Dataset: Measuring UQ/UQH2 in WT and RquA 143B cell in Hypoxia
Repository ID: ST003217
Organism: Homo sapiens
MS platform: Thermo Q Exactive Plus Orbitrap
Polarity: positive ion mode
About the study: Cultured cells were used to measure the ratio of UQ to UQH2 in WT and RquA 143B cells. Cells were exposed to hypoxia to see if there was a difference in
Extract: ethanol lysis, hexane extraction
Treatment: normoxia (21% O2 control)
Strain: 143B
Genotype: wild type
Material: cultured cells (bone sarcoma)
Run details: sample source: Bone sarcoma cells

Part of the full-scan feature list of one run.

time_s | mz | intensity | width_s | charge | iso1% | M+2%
170 | 805.564 | 4.8e4 | 3 | - | - | -
171 | 865.651 | 7.3e4 | 6 | - | - | -
171 | 861.514 | 5.5e4 | 10 | - | - | -
171 | 698.556 | 8.1e4 | 6 | - | - | -
171 | 840.575 | 4.5e4 | 3 | - | - | -
171 | 615.624 | 6.4e4 | 4 | - | - | -
171 | 887.547 | 6.2e4 | 4 | 1 | 57 | -
171 | 699.554 | 4.6e4 | 8 | - | - | -
172 | 886.509 | 6.7e4 | 3 | - | - | -
172 | 824.642 | 9.7e4 | 4 | - | - | -
172 | 765.602 | 5.6e4 | 2 | - | - | -
172 | 825.617 | 5.2e4 | 1 | - | - | -
172 | 705.579 | 9.4e4 | 6 | - | - | -
172 | 723.515 | 6.8e4 | 1 | - | - | -
172 | 799.655 | 6.3e4 | 30 | - | - | -
172 | 678.551 | 5.1e4 | 4 | - | - | -
172 | 801.052 | 5.1e4 | 2 | - | - | -
172 | 606.553 | 4.7e4 | 4 | - | - | -
172 | 761.819 | 4.6e4 | 3 | - | - | -
172 | 685.436 | 6.5e4 | 1 | - | - | -
172 | 601.522 | 6.1e4 | 1 | - | - | -
172 | 647.456 | 6.0e4 | 1 | - | - | -
172 | 723.541 | 8.8e4 | 2 | - | - | -
173 | 835.680 | 1.1e5 | 1 | - | - | -
173 | 850.546 | 4.9e4 | 2 | - | - | -
173 | 805.559 | 5.8e4 | 11 | - | - | -
173 | 780.060 | 4.3e4 | 1 | - | - | -
174 | 741.568 | 6.2e4 | 1 | - | - | -
174 | 787.301 | 5.4e4 | 2 | - | - | -
174 | 904.582 | 5.2e4 | 1 | - | - | -
174 | 760.811 | 9.0e4 | 3 | - | - | -
174 | 886.528 | 4.7e4 | 2 | - | - | -
174 | 610.591 | 1.3e5 | 7 | - | - | -
174 | 827.694 | 5.6e4 | 5 | - | - | -
174 | 835.654 | 9.8e4 | 2 | - | - | -
174 | 791.571 | 6.2e4 | 1 | - | - | -
174 | 664.446 | 7.8e4 | 2 | - | - | -
174 | 678.559 | 6.0e4 | 2 | - | - | -
175 | 887.546 | 6.5e4 | 2 | - | - | -
175 | 840.577 | 4.4e4 | 1 | - | - | -
175 | 750.547 | 1.1e5 | 2 | - | - | -
175 | 858.599 | 4.4e4 | 18 | - | - | -
175 | 863.652 | 9.1e4 | 8 | - | - | -
175 | 664.456 | 7.5e4 | 1 | - | - | -
175 | 723.543 | 7.4e4 | 2 | - | - | -
175 | 865.656 | 7.3e4 | 1 | - | - | -
175 | 825.594 | 6.1e4 | 3 | - | - | -
175 | 761.039 | 4.8e4 | 20 | - | - | -
175 | 694.568 | 6.0e4 | 21 | - | - | -
175 | 684.204 | 4.9e4 | 11 | - | - | -
176 | 760.810 | 9.6e4 | 2 | 1 | 55 | -
176 | 785.083 | 4.7e4 | 3 | - | - | -
176 | 824.635 | 1.2e5 | 5 | - | - | -
176 | 705.576 | 9.1e4 | 7 | - | - | -
176 | 888.543 | 4.3e4 | 1 | - | - | -
176 | 678.563 | 6.1e4 | 2 | - | - | -
176 | 765.595 | 4.4e4 | 0 | - | - | -
176 | 629.549 | 6.7e4 | 20 | - | - | -
176 | 604.537 | 5.8e4 | 2 | - | - | -
176 | 835.681 | 1.3e5 | 3 | - | - | -
176 | 787.301 | 5.3e4 | 1 | - | - | -
176 | 723.595 | 5.5e4 | 4 | - | - | -
177 | 887.552 | 6.4e4 | 10 | - | - | -
177 | 760.957 | 4.7e4 | 1 | - | - | -
177 | 876.556 | 5.9e4 | 12 | - | - | -
177 | 848.649 | 4.4e4 | 1 | - | - | -
177 | 826.613 | 5.0e4 | 2 | - | - | -
177 | 825.597 | 4.5e4 | 1 | - | - | -
177 | 772.071 | 4.5e4 | 8 | - | - | -
177 | 750.558 | 1.1e5 | 3 | - | - | -
177 | 827.709 | 5.0e4 | 1 | - | - | -
178 | 678.554 | 6.2e4 | 1 | - | - | -
178 | 798.610 | 1.4e5 | 4 | - | - | -
178 | 835.653 | 1.0e5 | 2 | - | - | -
178 | 765.595 | 5.9e4 | 1 | - | - | -
178 | 677.554 | 1.8e5 | 23 | - | - | -
178 | 850.550 | 5.4e4 | 1 | - | - | -
178 | 840.563 | 4.7e4 | 2 | - | - | -
178 | 801.054 | 4.8e4 | 9 | - | - | -
179 | 664.448 | 8.9e4 | 3 | - | - | -
179 | 835.680 | 1.2e5 | 2 | - | - | -
179 | 741.557 | 6.5e4 | 15 | - | - | -
179 | 678.554 | 5.0e4 | 1 | - | - | -
179 | 826.611 | 4.6e4 | 4 | - | - | -
179 | 767.052 | 4.5e4 | 2 | - | - | -
179 | 863.654 | 8.0e4 | 4 | - | - | -
179 | 854.568 | 6.3e4 | 13 | - | - | -
179 | 802.683 | 5.1e4 | 5 | - | - | -
179 | 751.559 | 6.3e4 | 14 | - | - | -
180 | 785.080 | 4.3e4 | 3 | - | - | -
180 | 717.562 | 5.4e4 | 29 | - | - | -
180 | 858.599 | 4.6e4 | 14 | - | - | -
180 | 761.819 | 4.5e4 | 5 | - | - | -
180 | 804.563 | 7.6e4 | 7 | - | - | -
180 | 865.651 | 6.0e4 | 1 | - | - | -
180 | 628.535 | 4.8e4 | 11 | - | - | -
180 | 781.575 | 8.8e4 | 18 | - | - | -
180 | 765.595 | 4.9e4 | 2 | - | - | -
181 | 835.651 | 1.1e5 | 2 | - | - | -
181 | 904.587 | 6.6e4 | 30 | - | - | -
181 | 723.535 | 6.1e4 | 3 | - | - | -
181 | 827.694 | 4.9e4 | 21 | 1 | 59 | -
181 | 791.618 | 6.5e4 | 1 | - | - | -
181 | 780.055 | 6.2e4 | 9 | - | - | -
181 | 825.600 | 4.3e4 | 3 | - | - | -
181 | 794.069 | 4.6e4 | 3 | - | - | -
181 | 835.681 | 1.2e5 | 1 | - | - | -
181 | 723.597 | 5.5e4 | 8 | - | - | -
181 | 724.527 | 8.0e4 | 3 | - | - | -
181 | 765.613 | 5.3e4 | 1 | - | - | -
181 | 824.629 | 9.5e4 | 1 | - | - | -
181 | 840.569 | 5.0e4 | 3 | - | - | -
182 | 741.559 | 5.5e4 | 15 | - | - | -
182 | 876.552 | 5.1e4 | 3 | - | - | -
182 | 861.516 | 4.6e4 | 5 | - | - | -
182 | 772.072 | 4.3e4 | 2 | - | - | -
182 | 786.902 | 7.3e4 | 1 | - | - | -
182 | 678.551 | 6.0e4 | 9 | 1 | 36 | -
182 | 773.067 | 4.4e4 | 3 | - | - | -
182 | 835.679 | 1.1e5 | 2 | - | - | -
182 | 705.567 | 6.9e4 | 1 | - | - | -
182 | 804.561 | 6.7e4 | 5 | - | - | -
182 | 604.528 | 5.8e4 | 1 | - | - | -
183 | 647.456 | 1.3e5 | 1 | 1 | 49 | -
183 | 786.367 | 9.1e4 | 7 | 1 | 48 | -
183 | 680.481 | 1.0e5 | 2 | 1 | 63 | -
184 | 863.649 | 7.2e4 | 4 | - | - | -
184 | 724.528 | 6.8e4 | 10 | - | - | -
184 | 802.700 | 4.7e4 | 1 | - | - | -
184 | 786.902 | 7.5e4 | 4 | - | - | -
184 | 761.819 | 4.7e4 | 6 | - | - | -
184 | 865.643 | 5.3e4 | 8 | - | - | -
185 | 691.558 | 1.2e5 | 33 | - | - | -
185 | 844.531 | 5.0e4 | 2 | - | - | -
185 | 781.586 | 6.7e4 | 2 | - | - | -
185 | 787.490 | 5.1e4 | 3 | - | - | -
185 | 824.635 | 9.5e4 | 5 | - | - | -
186 | 860.511 | 5.3e4 | 2 | - | - | -
186 | 786.299 | 9.3e4 | 19 | - | - | -
186 | 713.630 | 4.4e4 | 3 | - | - | -
186 | 632.635 | 8.0e4 | 20 | - | - | -
186 | 615.621 | 5.0e4 | 1 | - | - | -
186 | 848.646 | 4.5e4 | 2 | - | - | -
186 | 791.633 | 7.3e4 | 1 | - | - | -
187 | 760.809 | 8.6e4 | 5 | - | - | -
187 | 714.675 | 1.2e5 | 3 | 1 | 47 | -
187 | 787.303 | 4.8e4 | 3 | - | - | -
187 | 765.598 | 4.3e4 | 4 | - | - | -
187 | 863.652 | 6.1e4 | 1 | - | - | -
187 | 664.452 | 5.6e4 | 2 | - | - | -
188 | 860.496 | 6.0e4 | 1 | - | - | -
188 | 828.562 | 4.4e4 | 10 | 1 | 72 | -
188 | 835.681 | 8.9e4 | 1 | - | - | -
188 | 798.615 | 1.3e5 | 3 | - | - | -
188 | 835.651 | 1.0e5 | 5 | - | - | -
188 | 604.537 | 6.8e4 | 24 | - | - | -
188 | 787.489 | 4.8e4 | 2 | - | - | -
188 | 723.613 | 5.4e4 | 3 | - | - | -
189 | 678.557 | 5.4e4 | 1 | - | - | -
189 | 717.572 | 4.8e4 | 1 | - | - | -
189 | 826.613 | 5.3e4 | 6 | - | - | -
189 | 860.512 | 4.6e4 | 3 | - | - | -
189 | 631.626 | 9.7e4 | 5 | - | - | -
189 | 604.607 | 6.0e4 | 10 | - | - | -
189 | 760.809 | 9.0e4 | 1 | - | - | -
189 | 805.554 | 5.2e4 | 1 | - | - | -
190 | 664.449 | 8.7e4 | 1 | - | - | -
190 | 761.482 | 1.3e5 | 1 | - | - | -
190 | 786.482 | 1.1e5 | 1 | - | - | -
190 | 791.635 | 9.0e4 | 4 | - | - | -
191 | 724.521 | 5.4e4 | 1 | - | - | -
191 | 824.637 | 8.8e4 | 2 | - | - | -
191 | 844.527 | 5.4e4 | 3 | - | - | -
191 | 664.459 | 4.6e4 | 4 | - | - | -
191 | 826.607 | 4.7e4 | 2 | - | - | -
191 | 678.543 | 4.3e4 | 2 | 1 | 50 | -
191 | 723.613 | 5.2e4 | 1 | - | - | -
191 | 761.482 | 1.4e5 | 13 | - | - | -
191 | 840.560 | 4.4e4 | 2 | - | - | -
192 | 863.651 | 7.3e4 | 11 | - | - | -
192 | 786.483 | 1.3e5 | 13 | - | - | -
193 | 628.537 | 4.3e4 | 10 | - | - | -
193 | 787.303 | 4.9e4 | 13 | - | - | -
193 | 799.561 | 4.3e4 | 1 | - | - | -
193 | 604.623 | 5.3e4 | 1 | - | - | -
193 | 765.598 | 4.5e4 | 2 | - | - | -
193 | 791.635 | 9.3e4 | 2 | - | - | -
193 | 860.496 | 6.7e4 | 9 | - | - | -
194 | 802.684 | 4.5e4 | 13 | - | - | -
194 | 606.554 | 4.4e4 | 2 | - | - | -
194 | 854.562 | 4.4e4 | 1 | - | - | -
194 | 825.596 | 4.8e4 | 4 | - | - | -
195 | 786.368 | 1.1e5 | 10 | - | - | -
195 | 791.624 | 8.7e4 | 1 | - | - | -
195 | 844.545 | 4.6e4 | 1 | - | - | -
195 | 723.598 | 6.6e4 | 4 | - | - | -
195 | 604.607 | 5.9e4 | 3 | - | - | -
195 | 826.608 | 4.9e4 | 7 | - | - | -
195 | 781.581 | 8.6e4 | 4 | - | - | -
195 | 604.623 | 5.7e4 | 1 | - | - | -
195 | 746.326 | 4.3e4 | 12 | - | - | -
195 | 798.618 | 1.5e5 | 5 | - | - | -
196 | 706.284 | 5.2e4 | 30 | - | - | -
196 | 723.612 | 6.0e4 | 2 | - | - | -
196 | 827.713 | 5.0e4 | 2 | - | - | -
196 | 724.527 | 7.2e4 | 7 | - | - | -
197 | 798.643 | 1.2e5 | 1 | - | - | -
197 | 600.609 | 5.0e4 | 7 | - | - | -
197 | 765.598 | 5.1e4 | 1 | - | - | -
197 | 876.549 | 4.6e4 | 1 | - | - | -
197 | 799.564 | 4.4e4 | 2 | - | - | -
197 | 819.607 | 6.7e4 | 5 | - | - | -
198 | 604.622 | 6.6e4 | 2 | - | - | -
198 | 787.372 | 5.4e4 | 12 | - | - | -
198 | 860.515 | 4.3e4 | 1 | - | - | -
198 | 786.369 | 9.8e4 | 6 | - | - | -
198 | 761.364 | 7.4e4 | 29 | - | - | -
199 | 723.610 | 6.5e4 | 1 | - | - | -
199 | 825.597 | 4.4e4 | 2 | - | - | -
199 | 765.599 | 4.4e4 | 1 | - | - | -
199 | 863.645 | 7.0e4 | 1 | - | - | -
199 | 887.556 | 6.5e4 | 22 | - | - | -
200 | 629.545 | 8.3e4 | 17 | - | - | -
200 | 863.654 | 7.0e4 | 4 | - | - | -
200 | 604.608 | 5.1e4 | 3 | - | - | -
200 | 605.539 | 1.2e5 | 20 | - | - | -
200 | 824.636 | 1.0e5 | 12 | - | - | -
200 | 860.498 | 6.7e4 | 2 | - | - | -
200 | 824.645 | 8.5e4 | 1 | - | - | -
200 | 846.641 | 5.0e4 | 2 | - | - | -
201 | 765.617 | 6.0e4 | 3 | - | - | -
201 | 724.524 | 5.6e4 | 2 | - | - | -
201 | 826.609 | 5.8e4 | 4 | - | - | -
201 | 828.564 | 4.3e4 | 4 | - | - | -
201 | 760.359 | 1.6e5 | 11 | - | - | -
202 | 860.498 | 6.2e4 | 1 | - | - | -
202 | 604.609 | 5.0e4 | 1 | - | - | -
202 | 732.446 | 4.4e4 | 1 | - | - | -
202 | 723.598 | 6.0e4 | 3 | - | - | -
203 | 601.520 | 7.9e4 | 13 | - | - | -
203 | 647.457 | 1.5e5 | 1 | 1 | 41 | -
203 | 680.481 | 1.1e5 | 1 | 1 | 54 | -
203 | 886.508 | 5.5e4 | 1 | - | - | -
203 | 793.072 | 4.9e4 | 10 | - | - | -
203 | 629.553 | 4.4e4 | 1 | - | - | -
204 | 844.525 | 8.1e4 | 9 | - | - | -
204 | 888.548 | 4.7e4 | 2 | - | - | -
204 | 760.809 | 8.3e4 | 1 | 1 | 58 | -
204 | 854.571 | 4.9e4 | 4 | - | - | -
204 | 861.517 | 4.4e4 | 3 | - | - | -
204 | 605.542 | 1.1e5 | 24 | - | - | -
204 | 786.902 | 7.4e4 | 3 | - | - | -
204 | 827.706 | 6.1e4 | 1 | - | - | -
204 | 761.875 | 6.0e4 | 10 | - | - | -
204 | 765.596 | 5.7e4 | 1 | - | - | -
204 | 629.548 | 8.5e4 | 8 | - | - | -
204 | 805.560 | 6.3e4 | 3 | - | - | -
204 | 819.611 | 5.8e4 | 6 | - | - | -
204 | 876.556 | 5.8e4 | 12 | - | - | -
204 | 858.612 | 5.2e4 | 2 | - | - | -
204 | 794.066 | 4.7e4 | 5 | - | - | -
204 | 840.577 | 4.6e4 | 6 | - | - | -
205 | 824.635 | 9.7e4 | 2 | - | - | -
205 | 725.544 | 7.7e4 | 2 | - | - | -
205 | 717.565 | 5.0e4 | 10 | - | - | -
205 | 723.596 | 4.9e4 | 2 | - | - | -
205 | 835.680 | 1.3e5 | 8 | - | - | -
205 | 826.605 | 5.4e4 | 1 | - | - | -
205 | 817.703 | 4.7e4 | 2 | - | - | -
205 | 723.609 | 5.5e4 | 3 | - | - | -
205 | 786.297 | 9.0e4 | 3 | - | - | -
205 | 765.618 | 6.5e4 | 2 | - | - | -
205 | 886.525 | 6.4e4 | 4 | - | - | -
206 | 863.655 | 7.4e4 | 5 | - | - | -
206 | 678.540 | 5.0e4 | 4 | - | - | -
206 | 828.559 | 4.8e4 | 2 | - | - | -
206 | 824.616 | 9.3e4 | 1 | - | - | -
206 | 819.603 | 6.7e4 | 2 | - | - | -
206 | 741.558 | 6.0e4 | 4 | - | - | -
206 | 758.217 | 4.4e4 | 4 | - | - | -
206 | 826.592 | 5.9e4 | 2 | - | - | -
206 | 780.057 | 5.4e4 | 4 | - | - | -
206 | 786.366 | 6.9e4 | 2 | - | - | -
206 | 799.655 | 6.0e4 | 10 | - | - | -
206 | 888.543 | 5.1e4 | 2 | - | - | -
206 | 791.631 | 1.1e5 | 9 | - | - | -
206 | 804.566 | 8.7e4 | 14 | - | - | -
206 | 870.553 | 6.7e4 | 10 | 1 | 56 | -
207 | 723.596 | 5.0e4 | 1 | - | - | -
207 | 819.607 | 6.4e4 | 7 | - | - | -
207 | 861.514 | 4.6e4 | 3 | - | - | -
207 | 840.578 | 4.5e4 | 1 | - | - | -
207 | 791.608 | 1.2e5 | 1 | - | - | -
207 | 702.419 | 6.3e4 | 1 | - | - | -
207 | 664.456 | 6.3e4 | 3 | - | - | -
207 | 826.609 | 5.9e4 | 2 | - | - | -
207 | 886.516 | 6.1e4 | 1 | - | - | -
207 | 825.598 | 5.4e4 | 3 | - | - | -
207 | 850.551 | 5.0e4 | 8 | - | - | -
207 | 801.564 | 5.0e4 | 2 | - | - | -
207 | 842.593 | 4.6e4 | 3 | - | - | -
208 | 760.809 | 9.4e4 | 3 | - | - | -
208 | 860.497 | 8.6e4 | 11 | - | - | -
208 | 844.521 | 7.4e4 | 2 | - | - | -
208 | 865.644 | 5.6e4 | 21 | - | - | -
208 | 723.597 | 5.3e4 | 2 | - | - | -
208 | 765.597 | 5.8e4 | 1 | - | - | -
208 | 858.597 | 4.7e4 | 4 | - | - | -
208 | 904.594 | 6.3e4 | 1 | - | - | -
208 | 799.556 | 5.6e4 | 6 | - | - | -
208 | 717.561 | 5.1e4 | 11 | - | - | -
208 | 828.562 | 5.1e4 | 8 | - | - | -
209 | 801.563 | 5.0e4 | 3 | - | - | -
209 | 887.552 | 6.8e4 | 16 | - | - | -
209 | 786.298 | 8.0e4 | 1 | - | - | -
209 | 805.562 | 6.2e4 | 7 | - | - | -
209 | 886.517 | 6.2e4 | 2 | - | - | -
209 | 760.809 | 8.5e4 | 1 | - | - | -
209 | 678.542 | 5.3e4 | 3 | 1 | 49 | -
209 | 840.577 | 4.4e4 | 2 | - | - | -
210 | 664.452 | 1.4e5 | 3 | 1 | 29 | -
210 | 702.419 | 6.9e4 | 1 | - | - | -
210 | 845.530 | 4.3e4 | 2 | - | - | -
210 | 604.537 | 4.5e4 | 3 | - | - | -
210 | 842.593 | 4.5e4 | 6 | - | - | -
210 | 861.515 | 4.4e4 | 1 | - | - | -
210 | 793.578 | 1.4e5 | 8 | - | - | -
210 | 844.535 | 6.7e4 | 2 | - | - | -
210 | 902.558 | 4.5e4 | 15 | - | - | -
210 | 793.066 | 4.5e4 | 5 | - | - | -
210 | 629.546 | 6.8e4 | 3 | - | - | -
210 | 889.540 | 4.4e4 | 7 | - | - | -
211 | 830.569 | 7.2e4 | 12 | - | - | -
211 | 804.569 | 8.3e4 | 5 | - | - | -
211 | 723.604 | 6.1e4 | 1 | - | - | -
211 | 647.457 | 5.4e4 | 1 | - | - | -
211 | 786.366 | 7.4e4 | 1 | - | - | -
211 | 802.569 | 5.5e4 | 10 | - | - | -
211 | 791.629 | 1.4e5 | 4 | - | - | -
211 | 824.616 | 1.1e5 | 1 | - | - | -
211 | 662.472 | 7.9e4 | 15 | - | - | -
211 | 732.285 | 5.4e4 | 17 | - | - | -
211 | 706.283 | 4.5e4 | 8 | - | - | -
211 | 678.541 | 4.8e4 | 1 | - | - | -
212 | 888.549 | 4.6e4 | 5 | - | - | -
212 | 835.680 | 1.2e5 | 2 | - | - | -
212 | 904.586 | 6.0e4 | 19 | 1 | 59 | -
212 | 723.595 | 4.7e4 | 1 | - | - | -
212 | 798.615 | 1.3e5 | 1 | - | - | -
212 | 863.654 | 7.4e4 | 3 | - | - | -
213 | 799.647 | 6.2e4 | 1 | - | - | -
213 | 858.598 | 5.0e4 | 5 | - | - | -
213 | 861.520 | 4.4e4 | 3 | - | - | -
213 | 793.072 | 4.3e4 | 2 | - | - | -
213 | 799.554 | 5.5e4 | 2 | - | - | -
213 | 780.055 | 5.7e4 | 5 | - | - | -
213 | 831.569 | 4.4e4 | 7 | - | - | -
213 | 678.536 | 4.5e4 | 6 | - | - | -
213 | 886.526 | 5.8e4 | 18 | - | - | -
213 | 801.573 | 4.7e4 | 1 | - | - | -
213 | 824.619 | 1.0e5 | 1 | - | - | -
214 | 798.602 | 1.4e5 | 1 | - | - | -
214 | 799.572 | 5.4e4 | 1 | - | - | -
214 | 632.635 | 1.3e5 | 1 | - | - | -
214 | 604.618 | 1.1e5 | 0 | - | - | -
214 | 601.521 | 8.8e4 | 1 | - | - | -
214 | 604.536 | 4.9e4 | 6 | - | - | -
214 | 844.539 | 6.2e4 | 2 | - | - | -
214 | 801.567 | 5.4e4 | 1 | - | - | -
214 | 860.513 | 7.4e4 | 5 | 1 | 62 | -
214 | 700.574 | 6.9e4 | 2 | - | - | -
215 | 804.564 | 8.1e4 | 2 | - | - | -
215 | 876.556 | 5.7e4 | 5 | - | - | -
215 | 701.418 | 1.2e5 | 1 | - | - | -
215 | 664.451 | 1.4e5 | 2 | - | - | -
215 | 647.455 | 7.0e4 | 1 | 1 | 49 | -
215 | 826.603 | 6.6e4 | 5 | - | - | -
215 | 793.583 | 1.5e5 | 13 | - | - | -
215 | 741.553 | 7.7e4 | 10 | - | - | -
215 | 865.640 | 4.7e4 | 1 | - | - | -
215 | 835.652 | 1.1e5 | 3 | - | - | -
215 | 685.439 | 1.1e5 | 1 | - | - | -
215 | 601.523 | 7.4e4 | 1 | - | - | -
215 | 850.547 | 4.4e4 | 1 | - | - | -
215 | 799.654 | 6.2e4 | 4 | - | - | -
215 | 840.570 | 6.0e4 | 4 | - | - | -
216 | 786.901 | 7.4e4 | 2 | - | - | -
216 | 760.809 | 8.1e4 | 3 | - | - | -
216 | 765.061 | 4.6e4 | 5 | - | - | -
216 | 804.576 | 6.2e4 | 2 | - | - | -
216 | 802.691 | 4.6e4 | 4 | - | - | -
216 | 793.067 | 4.3e4 | 3 | - | - | -
217 | 723.593 | 5.3e4 | 5 | - | - | -
217 | 870.551 | 5.1e4 | 5 | - | - | -
217 | 613.525 | 8.0e4 | 9 | - | - | -
217 | 760.215 | 4.7e4 | 2 | - | - | -
217 | 741.540 | 7.2e4 | 2 | - | - | -
217 | 629.550 | 7.0e4 | 6 | - | - | -
217 | 791.631 | 1.2e5 | 1 | - | - | -
217 | 830.567 | 6.4e4 | 7 | - | - | -
